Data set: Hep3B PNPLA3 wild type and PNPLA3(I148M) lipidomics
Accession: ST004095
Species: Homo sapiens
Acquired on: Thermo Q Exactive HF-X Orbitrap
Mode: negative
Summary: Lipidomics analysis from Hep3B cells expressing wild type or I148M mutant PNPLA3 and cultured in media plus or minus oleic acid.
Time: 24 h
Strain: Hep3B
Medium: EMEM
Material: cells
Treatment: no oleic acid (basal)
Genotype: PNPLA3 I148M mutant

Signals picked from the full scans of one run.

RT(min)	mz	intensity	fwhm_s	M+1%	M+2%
10.76	473.283	3.2e5	13	33	-
10.76	815.651	2.4e5	11	-	-
10.76	840.532	7.3e4	5	-	-
10.76	1522.089	5.5e4	5	-	-
10.78	771.518	2.5e5	8	-	-
10.78	1453.095	2.5e5	8	91	47
10.78	686.477	2.4e5	6	47	-
10.78	823.548	1.7e5	7	-	-
10.78	743.595	1.5e5	10	-	-
10.78	761.605	1.0e5	5	-	-
10.78	730.657	7.6e4	4	-	-
10.79	795.518	3.1e5	4	-	-
10.79	820.522	1.5e5	11	-	-
10.79	806.541	1.3e5	8	-	-
10.79	977.765	1.3e5	4	-	-
10.79	553.337	1.1e5	5	-	-
10.81	511.326	2.0e5	3	-	-
10.81	425.400	1.7e5	12	-	-
10.81	1488.166	1.6e5	4	101	-
10.81	724.493	1.6e5	4	-	-
10.81	433.330	1.4e5	4	-	-
10.81	242.176	1.4e5	7	-	-
10.81	873.551	1.1e5	5	-	-
10.81	504.354	1.1e5	3	-	-
10.81	329.233	9.9e4	7	-	-
10.81	511.473	9.8e4	6	-	-
10.81	501.268	8.7e4	5	-	-
10.81	469.427	6.6e4	4	-	-
10.82	562.228	3.2e5	5	-	-
10.82	475.360	3.0e5	5	48	-
10.82	473.344	2.9e5	4	-	-
10.82	311.169	2.8e5	9	-	-
10.82	722.617	2.6e5	11	46	-
10.82	732.496	2.3e5	4	-	-
10.82	325.184	2.3e5	6	-	-
10.82	559.227	2.2e5	6	-	-
10.82	531.350	2.1e5	6	-	-
10.82	455.410	1.9e5	9	-	-
10.82	439.416	1.5e5	11	-	-
10.82	485.273	1.5e5	4	-	-
10.82	411.384	1.3e5	11	-	-
10.82	886.505	1.2e5	11	-	-
10.82	474.364	1.2e5	4	-	-
10.82	264.934	1.1e5	6	-	-
10.82	315.254	9.7e4	13	-	-
10.82	481.463	9.6e4	8	-	-
10.82	808.551	8.8e4	6	-	-
10.84	719.587	3.2e5	10	42	29
10.84	797.531	2.6e5	7	63	-
10.84	557.229	2.5e5	6	-	-
10.84	479.351	2.3e5	7	-	-
10.84	781.632	2.3e5	13	-	-
10.84	659.465	1.4e5	11	-	-
10.84	467.447	1.1e5	9	-	-
10.84	339.200	1.0e5	9	-	-
10.84	736.583	9.1e4	12	-	-
10.85	734.537	2.4e5	4	-	-
10.85	822.530	2.1e5	13	-	-
10.85	1447.124	1.8e5	5	111	-
10.85	453.431	1.8e5	11	-	-
10.85	816.656	1.8e5	5	-	-
10.85	483.441	1.7e5	7	-	-
10.85	1465.071	1.6e5	4	-	-
10.85	821.530	1.3e5	5	-	-
10.85	750.143	1.2e5	9	-	-
10.85	297.162	1.1e5	12	-	-
10.85	1570.077	1.0e5	6	-	-
10.85	831.648	1.0e5	11	-	-
10.85	244.985	1.0e5	5	-	-
10.85	741.513	8.6e4	5	-	-
10.87	1462.071	3.0e5	5	115	-
10.87	830.600	2.9e5	4	39	-
10.87	763.430	2.2e5	5	-	-
10.87	768.678	2.1e5	10	-	-
10.87	745.505	1.7e5	7	-	-
10.87	1568.067	1.4e5	6	-	-
10.87	756.555	1.1e5	11	-	-
10.88	750.450	2.5e5	11	-	-
10.88	898.483	2.3e5	6	-	-
10.88	648.483	2.2e5	3	-	-
10.88	880.488	1.6e5	11	-	-
10.88	1536.025	1.4e5	6	-	-
10.91	747.506	1.1e5	4	-	-
10.93	892.466	2.3e5	5	-	-
10.93	1562.037	1.7e5	5	-	-
10.94	1552.042	2.5e5	8	77	-
10.96	887.557	2.2e5	12	-	-
10.96	1582.102	1.7e5	11	85	-
10.96	713.559	1.4e5	9	-	-
10.97	1577.078	2.8e5	8	63	-
10.97	777.939	2.3e5	5	-	-
10.97	772.515	1.8e5	10	-	-
10.98	777.139	2.5e5	5	-	-
10.98	890.526	2.2e5	8	-	-
10.98	864.575	2.0e5	6	-	-
11.01	1576.076	3.0e5	10	-	-
11.03	906.503	3.2e5	18	60	-
11.03	1642.098	2.5e5	4	-	-
11.03	1523.079	2.4e5	9	-	-
11.03	793.534	2.2e5	17	-	-
11.03	912.520	2.0e5	10	-	-
11.04	771.271	2.4e5	16	-	-
11.04	1547.085	2.3e5	5	-	-
11.04	783.903	2.2e5	8	-	-
11.06	244.985	1.1e5	11	-	-
11.07	840.574	3.1e5	12	-	-
11.07	776.966	3.1e5	7	-	-
11.07	811.534	2.6e5	10	-	-
11.07	1570.084	2.6e5	7	98	-
11.07	1643.102	1.6e5	6	-	-
11.07	453.431	1.5e5	6	-	-
11.09	1626.092	2.2e5	7	77	-
11.09	200.640	1.0e5	6	-	-
11.10	206.640	1.9e5	10	-	-
11.10	816.530	1.8e5	6	-	-
11.10	206.645	1.4e5	12	-	-
11.10	311.169	1.4e5	10	-	-
11.10	929.609	1.3e5	6	-	-
11.10	701.586	1.3e5	8	-	-
11.12	956.521	2.1e5	10	-	-
11.14	833.526	2.9e5	4	-	-
11.14	819.682	2.4e5	3	-	-
11.14	768.546	2.3e5	10	-	-
11.14	777.950	2.2e5	6	-	-
11.14	425.400	1.9e5	16	-	-
11.14	785.518	1.9e5	13	-	-
11.14	455.410	1.6e5	7	-	-
11.14	783.905	1.5e5	3	-	-
11.16	1587.129	1.6e5	10	-	-
11.16	206.896	1.1e5	6	-	-
11.17	1611.136	2.4e5	13	-	-
11.17	1634.137	2.1e5	11	131	79
11.19	756.479	3.1e5	9	-	-
11.19	212.979	2.5e5	26	-	-
11.20	734.498	1.7e5	8	-	-
11.20	794.633	1.5e5	6	-	-
11.22	920.565	2.7e5	10	57	-
11.22	853.629	1.4e5	9	-	-
11.22	770.579	1.4e5	6	-	-
11.22	777.153	1.2e5	3	-	-
11.23	935.596	3.0e5	11	-	-
11.25	792.555	2.7e5	9	-	-
11.25	1593.095	2.3e5	9	-	-
11.25	325.184	1.5e5	8	-	-
11.25	1643.112	1.4e5	6	-	-
11.26	411.385	1.5e5	20	-	-
11.27	715.475	1.8e5	8	-	-
11.27	731.622	1.7e5	4	-	-
11.27	467.446	1.5e5	8	-	-
11.29	852.625	1.7e5	4	-	-
11.30	1454.021	3.1e5	7	101	-
11.30	1500.013	2.1e5	4	-	-
11.30	745.409	1.9e5	5	-	-
11.32	637.486	2.8e5	4	-	-
11.32	733.686	2.6e5	5	-	-
11.33	1429.009	2.0e5	9	-	-
11.33	869.470	1.7e5	7	-	-
11.35	1601.063	1.9e5	13	-	-
11.35	200.640	1.5e5	11	-	-
11.36	311.169	2.4e5	30	-	-
11.36	481.332	1.9e5	35	-	-
11.38	770.721	3.1e5	10	-	-
11.38	802.979	2.3e5	9	-	-
11.38	222.878	2.0e5	11	-	-
11.39	232.931	3.0e5	7	-	-
11.39	827.523	1.7e5	5	-	-
11.39	1527.040	1.6e5	7	-	-
11.41	1669.125	3.0e5	8	-	-
11.41	221.638	2.3e5	5	-	-
11.41	221.644	2.2e5	5	-	-
11.41	200.645	1.5e5	14	-	-
11.42	887.036	2.8e5	4	-	-
11.42	758.404	2.7e5	10	-	-
11.42	302.829	2.3e5	16	-	-
11.42	1015.509	1.9e5	6	-	-
11.43	764.901	2.8e5	8	-	-
11.43	894.483	2.6e5	10	-	-
11.43	1513.049	2.2e5	5	112	-
11.43	731.622	1.9e5	20	-	-
11.43	1506.066	1.4e5	15	-	-
11.45	226.978	2.0e5	5	-	-
11.46	299.919	2.1e5	12	-	-
11.48	1480.043	1.3e5	9	-	-
11.48	1299.777	1.1e5	8	-	-
11.49	845.535	1.4e5	19	-	-
11.51	1587.139	2.2e5	12	59	-
11.51	938.536	1.5e5	12	-	-
11.51	826.607	1.1e5	8	-	-
11.52	815.510	2.5e5	17	51	-
11.52	789.532	6.5e4	9	-	-
11.54	844.467	1.6e5	9	-	-
11.54	748.565	1.5e5	6	-	-
11.54	850.483	1.5e5	10	-	-
11.54	1446.052	1.3e5	5	74	-
11.54	964.551	7.4e4	4	-	-
11.55	894.548	1.2e5	14	-	-
11.55	708.977	1.0e5	5	-	-
11.55	720.107	8.4e4	5	-	-
11.55	856.511	8.1e4	5	-	-
11.55	715.611	7.6e4	15	-	-
11.55	344.979	5.6e4	21	-	-
11.57	1499.087	2.3e5	14	62	-
11.57	763.596	1.4e5	14	-	-
11.57	912.454	8.5e4	6	-	-
11.58	1525.103	1.5e5	10	-	-
11.58	1456.036	1.3e5	6	74	-
11.58	714.159	1.1e5	6	-	-
11.58	1544.087	8.4e4	6	-	-
11.58	221.155	6.9e4	10	-	-
11.60	851.564	1.6e5	14	-	-
11.60	1526.040	1.4e5	3	72	-
11.61	900.499	1.7e5	9	-	-
11.61	214.135	1.5e5	66	-	-
11.61	723.499	1.2e5	6	-	-
11.61	1542.073	1.2e5	10	-	-
11.61	834.574	8.9e4	6	-	-
11.61	895.489	7.2e4	10	-	-
11.61	202.632	6.9e4	8	-	-
11.61	271.228	5.6e4	7	-	-
11.61	1531.083	5.2e4	10	-	-
11.62	878.516	2.9e5	9	46	-
11.62	735.582	2.0e5	11	-	-
11.62	1594.102	1.4e5	17	101	-
11.62	817.296	1.2e5	4	-	-
11.62	407.169	1.2e5	10	-	-
11.62	411.384	1.2e5	19	-	-
11.62	734.687	1.2e5	7	-	-
11.62	803.846	1.1e5	8	-	-
11.62	811.621	1.0e5	5	-	-
11.62	719.586	9.7e4	11	-	-
11.62	802.980	6.8e4	7	-	-
11.64	1552.059	2.8e5	7	84	61
11.64	1482.054	1.8e5	5	70	59
11.64	1574.044	8.9e4	5	-	-
11.64	854.510	8.6e4	7	-	-
11.64	202.637	7.3e4	6	-	-
11.64	210.969	5.9e4	8	-	-
11.65	1568.090	2.4e5	8	73	46
11.65	876.500	1.7e5	10	-	-
11.65	890.593	1.1e5	12	-	-
11.65	1576.053	1.0e5	4	-	-
11.65	1543.076	9.9e4	10	-	-
11.65	746.433	9.7e4	8	-	-
11.65	219.878	9.3e4	12	-	-
11.65	860.586	7.8e4	9	-	-
11.65	329.033	7.6e4	5	-	-
11.65	859.587	6.5e4	10	-	-
11.67	742.632	1.2e5	11	63	-
11.67	1578.071	9.8e4	11	-	-
11.67	220.877	8.4e4	17	-	-
11.67	280.983	6.0e4	7	-	-
11.67	748.616	5.5e4	18	-	-
11.67	242.176	5.2e4	8	-	-
11.68	870.482	1.6e5	9	-	-
11.68	455.411	1.1e5	41	-	-
11.68	236.105	8.0e4	51	-	-
11.68	814.502	7.9e4	5	-	-
11.68	216.879	7.1e4	17	-	-
11.68	720.590	6.4e4	5	-	-
11.68	241.996	6.1e4	6	-	-
11.70	777.633	2.7e5	26	-	-
11.70	904.535	7.8e4	18	-	-
11.70	770.573	7.3e4	11	-	-
11.71	858.525	2.4e5	6	72	-
11.71	200.640	5.1e4	4	-	-
11.71	527.467	4.7e4	7	-	-
11.74	1563.132	1.4e5	10	58	-
11.74	1589.148	1.2e5	7	-	-
11.74	207.088	5.1e4	6	-	-
11.76	1529.145	1.2e5	6	63	-
11.76	905.539	6.1e4	10	-	-
11.77	1550.212	2.2e5	9	98	-
11.77	1518.150	9.7e4	5	-	-
11.77	787.571	9.5e4	14	-	-
11.77	795.634	8.0e4	18	-	-
11.78	1555.165	1.2e5	8	113	-
11.78	797.191	1.1e5	10	-	-
11.78	795.588	8.8e4	28	-	-
11.78	904.607	8.4e4	16	-	-
11.78	934.584	8.3e4	5	-	-
11.78	454.435	6.7e4	16	-	-
11.78	911.583	5.6e4	5	-	-
11.80	798.026	1.1e5	12	-	-
11.80	804.208	9.8e4	10	-	-
11.81	1581.181	2.7e5	9	83	47
11.81	927.563	1.4e5	10	46	-
11.81	758.579	1.0e5	7	-	-
11.81	791.083	9.4e4	12	-	-
11.81	797.998	8.9e4	10	-	-
11.81	1611.147	7.8e4	11	-	-
11.83	1543.167	3.1e5	8	72	37
11.83	754.531	1.8e5	11	-	-
11.83	933.579	1.5e5	10	-	-
11.83	829.029	8.5e4	8	-	-
11.83	207.144	7.5e4	10	-	-
11.83	818.545	6.7e4	11	-	-
11.84	823.550	1.6e5	5	-	-
11.84	923.589	1.2e5	5	-	-
11.84	736.582	1.0e5	23	-	-
11.84	770.565	1.0e5	10	-	-
11.84	829.011	9.8e4	13	-	-
11.84	1637.156	9.1e4	5	100	-
11.84	676.493	8.6e4	9	-	-
11.84	828.130	7.5e4	7	-	-
11.84	207.149	5.9e4	9	-	-
11.86	731.543	2.6e5	14	26	-
11.86	1574.133	2.1e5	15	123	71
11.86	1612.152	1.8e5	10	96	73
11.86	650.498	1.6e5	7	54	-
11.86	958.534	1.3e5	12	55	-
11.86	739.590	9.9e4	9	-	-
11.86	853.628	7.7e4	6	-	-
11.86	223.028	6.8e4	9	-	-
11.86	527.467	6.7e4	5	-	-
11.86	780.533	6.1e4	10	-	-
11.87	899.567	2.0e5	9	43	-
11.87	1598.136	1.1e5	9	72	102
11.87	920.518	9.9e4	17	-	-
11.87	828.146	6.6e4	10	203	-
11.87	930.624	5.5e4	7	-	-
11.89	582.510	3.0e5	8	43	-
11.89	1562.128	9.7e4	12	-	-
11.89	241.996	7.9e4	12	-	-
11.90	920.565	1.7e5	13	70	-
11.90	1536.111	1.4e5	18	-	-
11.90	790.153	8.8e4	15	-	-
11.90	784.126	8.5e4	13	-	-
11.90	790.983	6.6e4	12	-	-
11.90	715.613	4.7e4	5	-	-
11.91	1538.117	8.3e4	18	-	-
11.93	708.546	2.1e5	9	-	-
11.93	964.552	1.3e5	14	-	-
11.93	1100.274	1.3e5	5	78	-
11.93	1099.272	1.1e5	13	-	-
11.93	926.536	1.1e5	10	-	-
11.93	1601.153	9.6e4	8	-	-
11.93	1486.083	9.4e4	15	97	-
11.93	757.559	7.2e4	5	-	-
11.93	862.597	6.9e4	23	-	-
11.93	220.877	4.1e4	3	-	-
11.94	875.563	2.2e5	17	67	-
11.94	922.579	2.1e5	21	65	-
11.94	483.442	9.2e4	31	-	-
11.94	1522.097	7.0e4	13	-	-
11.94	271.228	4.9e4	5	-	-
11.96	849.550	3.2e5	13	-	-
11.96	819.586	1.8e5	19	-	-
11.96	1524.098	1.0e5	6	74	-
11.96	760.549	8.0e4	24	-	-
11.96	233.930	7.2e4	35	-	-
11.96	242.176	4.3e4	10	-	-
11.97	756.556	1.6e5	10	-	-
11.97	810.566	1.5e5	13	-	-
11.97	787.597	7.9e4	3	-	-
11.97	221.154	7.6e4	41	-	-
11.97	876.499	7.4e4	9	-	-
11.97	440.419	7.2e4	14	-	-
11.99	1548.109	2.0e5	16	91	55
11.99	1510.084	1.7e5	10	98	84
11.99	770.496	1.4e5	9	-	-
11.99	1523.090	5.6e4	4	-	-
11.99	211.097	4.5e4	29	-	-
12.00	214.412	1.7e5	10	-	-
12.00	937.582	9.9e4	3	-	-
12.00	1506.051	9.9e4	6	103	76
12.00	764.152	9.4e4	6	-	-
12.02	1530.053	2.5e5	6	85	76
12.02	894.481	2.0e5	8	69	-
12.02	701.584	1.5e5	66	-	-
12.02	1537.115	1.4e5	16	-	-
12.02	770.723	1.3e5	6	-	-
12.02	758.399	1.3e5	7	-	-
12.02	1517.131	1.1e5	10	62	-
12.02	1653.092	1.0e5	5	114	88
12.02	828.529	8.6e4	10	-	-
12.02	297.162	6.5e4	18	-	-
12.02	210.969	5.6e4	6	-	-
12.02	482.466	5.5e4	27	-	-
12.03	900.498	2.1e5	10	48	-
12.03	425.400	1.6e5	41	32	-
12.03	811.577	1.4e5	43	-	-
12.03	743.595	9.7e4	44	-	-
12.03	848.486	9.4e4	8	-	-
12.03	495.479	6.7e4	37	-	-
12.03	555.499	4.3e4	10	-	-
12.04	867.596	2.5e5	35	-	-
12.04	747.616	2.2e5	33	-	-
12.04	742.632	7.3e4	23	-	-
12.04	879.515	5.9e4	4	-	-
12.06	672.498	1.5e5	9	45	-
12.06	836.583	1.3e5	16	60	-
12.06	1539.120	6.1e4	8	-	-
12.06	782.497	5.9e4	13	-	-
12.07	884.565	1.8e5	37	-	-
12.07	206.972	8.7e4	47	-	-
12.09	796.512	2.2e5	8	58	-
12.09	868.599	7.5e4	14	-	-
12.09	482.336	7.2e4	17	-	-
12.09	474.286	5.6e4	26	-	-
12.09	215.129	4.0e4	4	-	-
